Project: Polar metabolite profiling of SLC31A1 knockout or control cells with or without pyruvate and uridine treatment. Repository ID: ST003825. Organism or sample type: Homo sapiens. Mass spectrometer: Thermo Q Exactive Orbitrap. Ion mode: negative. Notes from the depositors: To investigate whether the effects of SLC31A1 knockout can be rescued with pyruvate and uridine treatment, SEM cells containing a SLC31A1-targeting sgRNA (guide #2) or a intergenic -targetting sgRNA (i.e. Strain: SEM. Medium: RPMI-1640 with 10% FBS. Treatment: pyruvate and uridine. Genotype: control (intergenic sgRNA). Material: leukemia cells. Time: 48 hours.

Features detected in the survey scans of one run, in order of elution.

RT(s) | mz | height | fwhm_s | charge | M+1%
491 | 246.034 | 7.4e4 | 5 | - | -
491 | 345.047 | 7.3e4 | 6 | - | -
493 | 253.057 | 3.5e5 | 15 | 1 | 4
493 | 563.950 | 2.6e5 | 17 | - | -
493 | 246.047 | 1.2e5 | 5 | - | -
493 | 367.089 | 1.1e5 | 14 | - | -
493 | 361.041 | 1.1e5 | 12 | - | -
493 | 320.966 | 8.6e4 | 14 | - | -
493 | 115.040 | 8.0e4 | 6 | - | -
493 | 231.014 | 7.5e4 | 3 | - | -
494 | 305.052 | 9.1e5 | 15 | - | -
494 | 257.981 | 9.9e5 | 3 | - | -
494 | 139.984 | 9.8e5 | 17 | - | -
494 | 112.988 | 5.6e5 | 9 | - | -
494 | 259.985 | 2.9e5 | 5 | - | -
494 | 363.093 | 2.5e5 | 12 | - | -
494 | 267.072 | 2.3e5 | 14 | - | -
494 | 264.072 | 2.3e5 | 20 | 1 | 4
494 | 153.019 | 1.9e5 | 30 | - | -
494 | 111.020 | 1.8e5 | 12 | - | -
494 | 276.072 | 1.1e5 | 5 | - | -
494 | 479.085 | 9.6e4 | 5 | - | -
494 | 281.471 | 9.3e4 | 6 | - | -
494 | 352.071 | 8.7e4 | 5 | - | -
494 | 297.047 | 7.5e4 | 6 | - | -
496 | 201.041 | 6.0e5 | 21 | - | -
496 | 86.025 | 1.9e5 | 9 | - | -
496 | 120.999 | 1.7e5 | 33 | - | -
496 | 325.041 | 1.1e5 | 12 | - | -
496 | 100.988 | 1.0e5 | 6 | - | -
496 | 330.061 | 7.2e4 | 8 | - | -
497 | 409.043 | 8.1e4 | 9 | - | -
497 | 151.004 | 1.5e6 | 14 | - | -
497 | 100.040 | 3.6e5 | 34 | - | -
497 | 125.024 | 3.5e5 | 33 | - | -
497 | 127.999 | 3.5e5 | 21 | - | -
497 | 123.009 | 2.9e5 | 24 | - | -
497 | 187.025 | 2.1e5 | 15 | - | -
497 | 98.025 | 1.9e5 | 28 | - | -
497 | 96.977 | 1.9e5 | 25 | - | -
